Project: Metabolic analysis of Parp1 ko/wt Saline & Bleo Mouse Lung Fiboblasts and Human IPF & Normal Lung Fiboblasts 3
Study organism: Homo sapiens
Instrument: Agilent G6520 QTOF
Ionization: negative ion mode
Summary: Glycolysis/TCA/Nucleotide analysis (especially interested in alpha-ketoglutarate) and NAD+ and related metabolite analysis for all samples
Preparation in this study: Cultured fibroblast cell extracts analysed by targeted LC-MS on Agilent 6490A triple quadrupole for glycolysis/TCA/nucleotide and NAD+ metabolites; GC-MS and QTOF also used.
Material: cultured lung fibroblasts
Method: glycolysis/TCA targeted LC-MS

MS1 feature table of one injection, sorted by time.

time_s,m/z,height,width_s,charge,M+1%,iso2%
146,739.536,6.0e2,13,-,-,-
146,826.563,5.8e2,10,-,-,-
146,578.331,5.5e2,5,-,-,-
147,200.081,1.1e3,9,-,-,-
147,437.292,9.4e2,31,-,-,-
148,297.052,1.4e3,8,-,-,-
148,447.193,1.0e3,32,-,-,-
148,211.089,9.7e2,9,-,-,-
148,193.055,7.9e2,13,-,-,-
148,155.066,6.5e2,20,-,-,-
148,182.075,5.6e2,34,-,-,-
149,131.037,9.9e2,7,-,-,-
149,166.044,8.0e2,10,-,-,-
149,708.645,5.8e2,15,-,-,-
150,253.217,9.6e2,8,-,-,-
150,226.176,5.8e2,12,-,-,-
151,130.086,8.8e2,11,-,-,-
151,193.059,6.8e2,14,-,-,-
151,354.854,6.0e2,14,-,-,-
152,317.101,8.4e2,9,-,-,-
152,174.989,6.8e2,44,-,-,-
152,681.577,6.3e2,20,-,-,-
152,142.022,5.6e2,11,-,-,-
153,131.033,6.6e2,14,-,-,-
153,208.071,6.2e2,7,-,-,-
153,344.168,6.1e2,8,-,-,-
154,227.200,1.4e3,42,-,-,-
154,603.953,9.1e2,7,-,-,-
154,828.988,8.3e2,21,-,-,-
154,269.237,6.2e2,5,-,-,-
154,551.517,5.7e2,7,-,-,-
155,224.030,1.1e3,16,-,-,-
155,357.927,8.6e2,9,-,-,-
155,347.009,6.9e2,31,-,-,-
155,417.321,6.5e2,6,-,-,-
155,709.943,5.9e2,22,-,-,-
155,240.163,5.6e2,7,-,-,-
156,127.050,1.3e3,16,-,-,-
157,211.083,1.3e3,9,-,-,-
157,221.154,1.0e3,7,-,-,-
157,166.041,8.7e2,10,-,-,-
158,219.041,1.2e3,31,-,-,-
158,897.019,1.2e3,22,-,-,-
158,183.005,9.9e2,21,-,-,-
158,165.978,8.6e2,11,-,-,-
158,536.506,8.3e2,7,-,-,-
158,386.819,7.4e2,44,-,-,-
159,231.095,1.1e3,14,-,-,-
159,388.819,1.1e3,21,-,-,-
159,422.145,7.1e2,14,-,-,-
159,390.820,6.6e2,17,-,-,-
159,668.572,5.7e2,27,-,-,-
160,241.094,1.4e3,9,-,-,-
160,680.581,1.2e3,10,-,-,-
160,352.855,9.1e2,7,-,-,-
160,469.942,7.8e2,35,-,-,-
160,449.169,6.5e2,6,-,-,-
160,354.858,6.0e2,7,-,-,-
160,503.964,5.7e2,11,-,-,-
161,150.932,1.5e3,15,-,-,-
161,693.971,1.3e3,22,-,-,-
161,822.576,1.3e3,12,-,-,-
161,152.930,1.0e3,25,-,-,-
161,884.007,9.8e2,32,-,-,-
161,656.568,9.6e2,14,-,-,-
161,593.977,8.0e2,21,-,-,-
161,482.323,8.0e2,6,-,-,-
161,481.965,7.3e2,12,-,-,-
161,212.081,5.9e2,9,-,-,-
161,217.162,5.6e2,9,-,-,-
162,283.049,1.5e3,15,-,-,-
162,176.989,1.3e3,21,-,-,-
162,388.158,1.2e3,10,-,-,-
162,796.022,1.1e3,29,-,-,-
162,265.062,1.0e3,8,-,-,-
162,603.960,9.2e2,28,-,-,-
162,757.977,8.9e2,13,-,-,-
162,171.101,8.8e2,48,-,-,-
162,322.189,8.3e2,8,-,-,-
162,373.099,8.3e2,10,-,-,-
162,149.022,7.9e2,6,-,-,-
162,782.543,7.0e2,6,-,-,-
162,840.006,6.6e2,16,-,-,-
163,388.152,1.4e3,10,-,-,-
163,1007.999,1.2e3,61,1,30,-
163,978.974,1.1e3,61,-,-,-
163,1046.006,9.2e2,31,-,-,-
163,558.325,7.5e2,11,1,40,-
163,236.179,7.4e2,9,-,-,-
163,882.993,6.4e2,26,-,-,-
163,347.143,6.3e2,7,-,-,-
163,348.274,5.6e2,7,-,-,-
164,242.178,1.4e3,6,-,-,-
164,814.553,7.8e2,7,1,44,-
164,346.233,7.8e2,11,-,-,-
164,578.330,7.6e2,10,-,-,-
165,846.625,1.5e3,9,1,72,35
165,580.357,1.5e3,9,1,39,-
165,842.585,1.4e3,7,-,-,-
165,183.073,1.3e3,9,-,-,-
165,556.317,1.2e3,11,1,36,-
165,552.325,9.7e2,9,-,-,-
165,871.685,8.9e2,10,-,-,-
165,199.165,8.5e2,5,-,-,-
165,759.562,7.0e2,9,-,-,-
165,602.345,6.9e2,4,-,-,-
165,841.575,5.8e2,9,-,-,-
165,805.580,5.6e2,14,-,-,-
166,150.001,1.4e3,11,-,-,-
166,305.110,9.7e2,7,-,-,-
166,471.178,8.6e2,13,-,-,-
166,223.075,7.6e2,8,-,-,-
166,528.284,6.9e2,7,-,-,-
166,298.075,6.5e2,9,-,-,-
166,869.635,6.0e2,6,1,70,-
166,341.101,5.7e2,22,-,-,-
166,92.928,5.5e2,35,-,-,-
167,356.101,1.5e3,20,-,-,-
167,125.036,1.2e3,6,-,-,-
167,377.156,1.1e3,7,-,-,-
167,582.376,9.7e2,6,-,-,-
168,753.541,1.3e3,16,-,-,-
168,804.588,1.0e3,10,-,-,-
168,303.231,9.3e2,43,-,-,-
168,779.564,8.4e2,10,-,-,-
168,814.538,7.7e2,5,-,-,-
168,821.600,7.6e2,8,-,-,-
168,154.945,7.6e2,15,-,-,-
168,786.511,6.1e2,11,-,-,-
168,1036.063,5.5e2,42,-,-,-
169,319.112,1.5e3,3,-,-,-
169,116.971,1.3e3,60,-,-,-
169,780.551,8.5e2,16,1,41,-
169,357.928,8.0e2,29,-,-,-
169,183.003,7.5e2,20,-,-,-
169,107.047,6.1e2,12,-,-,-
170,795.564,1.6e3,8,-,-,-
170,117.031,1.1e3,18,-,-,-
170,242.172,9.4e2,8,-,-,-
170,199.169,6.5e2,6,-,-,-
171,760.518,1.4e3,8,-,-,-
171,403.112,1.1e3,16,-,-,-
171,130.080,7.9e2,8,-,-,-
171,754.536,7.7e2,9,-,-,-
171,984.994,6.8e2,27,-,-,-
172,712.500,8.3e2,13,-,-,-
172,603.953,7.8e2,11,-,-,-
172,703.526,7.5e2,8,-,-,-
172,142.019,6.7e2,24,-,-,-
172,754.550,6.3e2,9,-,-,-
173,688.494,1.3e3,14,1,46,-
173,701.528,1.3e3,25,-,-,-
173,698.512,1.2e3,9,1,72,-
173,501.193,8.7e2,8,-,-,-
173,780.559,7.0e2,16,-,-,-
173,437.341,6.4e2,12,-,-,-
173,729.541,6.3e2,10,-,-,-
173,708.497,6.0e2,8,-,-,-
174,223.025,1.1e3,22,-,-,-
174,702.521,9.3e2,13,-,-,-
174,730.537,9.0e2,24,-,-,-
174,269.243,8.8e2,18,-,-,-
175,131.035,8.7e2,22,-,-,-
175,287.091,7.3e2,12,-,-,-
176,433.122,1.1e3,17,-,-,-
176,269.082,8.9e2,16,-,-,-
176,149.042,6.9e2,22,-,-,-
176,686.496,6.1e2,15,-,-,-
177,242.177,1.2e3,17,-,-,-
177,208.069,1.0e3,17,-,-,-
177,703.537,6.6e2,15,-,-,-
178,1062.019,9.3e2,51,-,-,-
178,596.522,9.2e2,22,-,-,-
178,112.051,9.0e2,68,-,-,-
178,209.069,6.9e2,23,-,-,-
178,994.028,6.9e2,61,-,-,-
178,999.012,6.3e2,24,-,-,-
179,151.052,1.3e3,10,-,-,-
179,283.049,1.1e3,22,-,-,-
179,150.933,8.1e2,9,-,-,-
179,680.575,6.9e2,38,-,-,-
179,194.078,6.9e2,8,-,-,-
179,367.107,5.6e2,23,-,-,-
180,253.215,1.2e3,29,-,-,-
180,211.076,6.9e2,23,-,-,-
181,172.957,1.4e3,63,-,-,-
181,137.033,8.3e2,42,-,-,-
181,356.096,8.0e2,18,-,-,-
182,225.080,6.2e2,33,-,-,-
183,305.246,7.3e2,24,-,-,-
184,728.543,8.7e2,25,-,-,-
184,531.201,7.5e2,24,-,-,-
185,199.169,9.1e2,20,-,-,-
185,301.108,8.5e2,28,-,-,-
185,588.494,7.7e2,32,-,-,-
185,390.821,5.6e2,16,-,-,-
186,265.092,8.2e2,10,-,-,-
186,176.987,7.7e2,13,-,-,-
186,574.476,7.0e2,10,1,56,-
186,491.146,6.1e2,24,-,-,-
187,335.127,1.5e3,18,-,-,-
187,357.094,1.1e3,17,-,-,-
187,257.076,9.7e2,21,-,-,-
187,246.076,7.0e2,13,-,-,-
188,241.087,8.4e2,8,-,-,-
188,739.526,7.7e2,24,-,-,-
188,340.989,6.0e2,12,-,-,-
188,593.977,5.5e2,29,-,-,-
189,470.326,6.0e2,14,-,-,-
189,686.595,5.6e2,15,-,-,-
190,253.217,1.3e3,43,-,-,-
190,587.502,7.0e2,21,-,-,-
190,286.103,6.2e2,16,-,-,-
191,401.112,9.8e2,18,-,-,-
191,371.102,7.6e2,6,-,-,-
192,223.022,8.4e2,9,-,-,-
192,492.343,8.3e2,16,-,-,-
193,388.822,7.9e2,23,-,-,-
194,244.065,1.1e3,45,-,-,-
194,999.018,7.0e2,37,-,-,-
194,727.552,5.8e2,9,-,-,-
195,815.485,1.5e3,16,-,-,-
195,130.063,1.2e3,10,-,-,-
195,390.825,7.3e2,26,-,-,-
195,293.055,6.1e2,9,-,-,-
196,199.079,1.1e3,10,-,-,-
196,528.304,7.8e2,8,-,-,-
196,683.586,6.1e2,19,-,-,-
196,463.301,5.5e2,12,-,-,-
197,271.093,8.2e2,17,-,-,-
197,134.894,6.4e2,11,-,-,-
198,280.043,9.7e2,22,-,-,-
198,176.989,9.3e2,31,-,-,-
198,848.550,5.6e2,13,-,-,-
199,596.333,9.1e2,14,-,-,-
199,816.505,9.0e2,10,-,-,-
199,223.020,7.8e2,18,-,-,-
200,463.304,7.8e2,7,-,-,-
200,264.159,5.7e2,14,-,-,-
201,349.238,1.0e3,13,-,-,-
201,824.550,8.3e2,17,1,50,-
201,174.992,8.3e2,18,-,-,-
201,807.515,6.4e2,10,-,-,-
201,233.156,5.5e2,12,-,-,-
202,310.125,1.3e3,28,-,-,-
202,172.960,1.1e3,11,-,-,-
202,726.539,8.3e2,22,-,-,-
202,805.505,7.1e2,12,-,-,-
202,265.093,6.5e2,16,-,-,-
203,165.060,7.3e2,8,-,-,-
203,219.040,6.3e2,5,-,-,-
204,526.291,1.2e3,18,-,-,-
204,269.241,7.3e2,7,-,-,-
204,279.232,7.2e2,25,-,-,-
204,280.979,5.7e2,19,-,-,-
204,257.081,5.6e2,8,-,-,-
205,476.279,9.2e2,23,1,39,-
205,171.098,6.1e2,8,-,-,-
206,227.201,1.5e3,40,-,-,-
206,151.055,1.5e3,12,-,-,-
206,176.044,1.4e3,39,-,-,-
206,295.071,8.6e2,11,-,-,-
206,387.015,5.9e2,21,-,-,-
206,1080.010,5.6e2,59,-,-,-
207,357.931,5.5e2,14,-,-,-
208,95.013,9.2e2,70,-,-,-
208,799.544,8.3e2,21,-,-,-
208,479.181,6.6e2,17,-,-,-
208,116.072,6.2e2,62,-,-,-
209,469.280,5.5e2,20,-,-,-
210,395.244,1.2e3,18,-,-,-
210,453.281,9.0e2,18,-,-,-
210,131.036,8.1e2,9,-,-,-
210,311.160,8.0e2,17,-,-,-
210,805.489,5.6e2,12,-,-,-
211,193.054,1.4e3,25,-,-,-
211,298.999,7.5e2,19,-,-,-
211,431.116,6.5e2,9,-,-,-
211,336.226,6.2e2,18,-,-,-
212,476.274,8.1e2,9,-,-,-
213,450.264,9.0e2,11,-,-,-
213,439.277,6.5e2,18,-,-,-
213,114.027,6.1e2,30,-,-,-
213,422.404,5.5e2,9,-,-,-
214,760.521,1.1e3,25,-,-,-
215,377.233,8.4e2,9,-,-,-
216,381.232,1.3e3,20,-,-,-
216,770.502,8.9e2,9,-,-,-
216,329.088,8.3e2,16,-,-,-
216,411.240,7.5e2,23,-,-,-
216,377.239,6.2e2,13,-,-,-
216,775.791,5.9e2,7,-,-,-
217,693.968,1.0e3,41,-,-,-
217,481.306,8.8e2,8,-,-,-
217,340.993,7.1e2,28,-,-,-
218,171.101,7.5e2,12,-,-,-
218,156.989,6.8e2,12,-,-,-
218,765.519,5.8e2,9,-,-,-
219,367.217,1.5e3,12,-,-,-
219,734.505,1.3e3,32,-,-,-
219,365.139,7.7e2,20,-,-,-
219,801.559,6.6e2,10,-,-,-
220,430.082,9.3e2,17,-,-,-
220,821.503,6.8e2,10,-,-,-
220,286.107,6.3e2,19,-,-,-
220,386.818,6.0e2,16,-,-,-
220,209.070,5.8e2,20,-,-,-
220,984.982,5.7e2,18,-,-,-
221,397.223,1.1e3,13,1,30,-
221,308.195,9.5e2,15,-,-,-
221,350.207,8.1e2,18,-,-,-
221,280.039,6.7e2,20,-,-,-
221,132.095,6.6e2,4,-,-,-
221,152.928,6.6e2,13,-,-,-
221,425.253,6.2e2,7,-,-,-
221,223.018,6.0e2,13,-,-,-
221,843.526,5.5e2,9,-,-,-
222,805.476,1.0e3,14,-,-,-
222,298.996,8.5e2,8,-,-,-
222,417.209,7.5e2,15,-,-,-
222,242.176,7.3e2,9,-,-,-
222,796.010,7.0e2,9,-,-,-
222,199.078,6.7e2,23,-,-,-
222,176.990,6.7e2,7,-,-,-
222,1176.244,6.6e2,25,-,-,-
222,189.008,6.1e2,8,-,-,-
222,828.986,6.0e2,36,-,-,-
222,717.488,5.6e2,14,-,-,-
222,1010.025,5.5e2,21,-,-,-
223,253.215,1.2e3,11,-,-,-
223,411.246,5.7e2,7,-,-,-
224,251.150,8.7e2,6,-,-,-
224,325.083,7.4e2,28,-,-,-
224,382.374,6.3e2,19,-,-,-
224,455.309,5.9e2,10,-,-,-
224,969.000,5.7e2,45,-,-,-
225,744.542,8.9e2,19,-,-,-
225,778.555,8.6e2,15,-,-,-
225,831.494,7.2e2,31,-,-,-
225,409.401,6.8e2,16,-,-,-
225,115.038,6.7e2,21,-,-,-
225,295.075,5.9e2,5,-,-,-
225,154.948,5.8e2,13,-,-,-
226,227.202,1.4e3,14,-,-,-
226,395.386,9.7e2,24,-,-,-
226,319.117,7.2e2,21,-,-,-
226,363.217,5.6e2,16,-,-,-
226,441.251,5.6e2,21,-,-,-
227,393.369,7.5e2,17,-,-,-
227,763.537,6.6e2,40,-,-,-
227,281.161,6.1e2,14,-,-,-
227,736.525,5.7e2,4,-,-,-
228,280.165,1.5e3,17,-,-,-
228,251.143,8.9e2,9,-,-,-
228,269.246,6.7e2,6,-,-,-
228,866.513,6.6e2,14,-,-,-
228,735.510,6.1e2,19,-,-,-
229,751.540,1.1e3,38,1,46,-
229,188.041,8.2e2,12,-,-,-
229,367.214,7.3e2,7,-,-,-
229,425.364,6.5e2,11,-,-,-
230,423.224,8.7e2,22,-,-,-
230,299.001,8.4e2,13,-,-,-
230,569.253,6.8e2,19,-,-,-
230,321.204,6.6e2,10,-,-,-
230,709.941,6.5e2,83,-,-,-
231,780.026,1.3e3,45,-,-,-
231,366.345,8.0e2,22,-,-,-
231,411.346,7.4e2,13,-,-,-
231,805.480,7.3e2,16,-,-,-
231,335.129,7.1e2,8,-,-,-
231,793.517,7.0e2,12,-,-,-
231,393.374,6.6e2,14,-,-,-
231,114.024,6.6e2,6,-,-,-
231,357.934,5.7e2,21,-,-,-
232,172.958,9.0e2,13,-,-,-
232,425.360,8.9e2,29,-,-,-
232,323.184,7.1e2,11,-,-,-
232,211.067,6.8e2,7,-,-,-
232,283.160,5.7e2,6,-,-,-
233,397.332,9.6e2,28,-,-,-
233,794.545,8.5e2,37,-,-,-
233,347.010,8.1e2,32,-,-,-
233,867.510,7.4e2,21,-,-,-
234,368.361,9.5e2,22,-,-,-
234,310.305,5.7e2,6,-,-,-
234,737.526,5.7e2,22,-,-,-
235,353.340,1.1e3,27,-,-,-
235,125.024,5.8e2,25,-,-,-
236,821.535,8.3e2,15,-,-,-
237,340.326,7.3e2,29,-,-,-
238,387.328,6.9e2,13,-,-,-
238,377.085,5.9e2,14,-,-,-
239,820.532,6.7e2,40,-,-,-
239,340.988,5.8e2,15,-,-,-
239,843.522,5.6e2,27,-,-,-
240,744.550,9.8e2,27,-,-,-
240,994.030,6.1e2,56,-,-,-
240,395.146,5.7e2,14,-,-,-
240,818.554,5.5e2,14,-,-,-
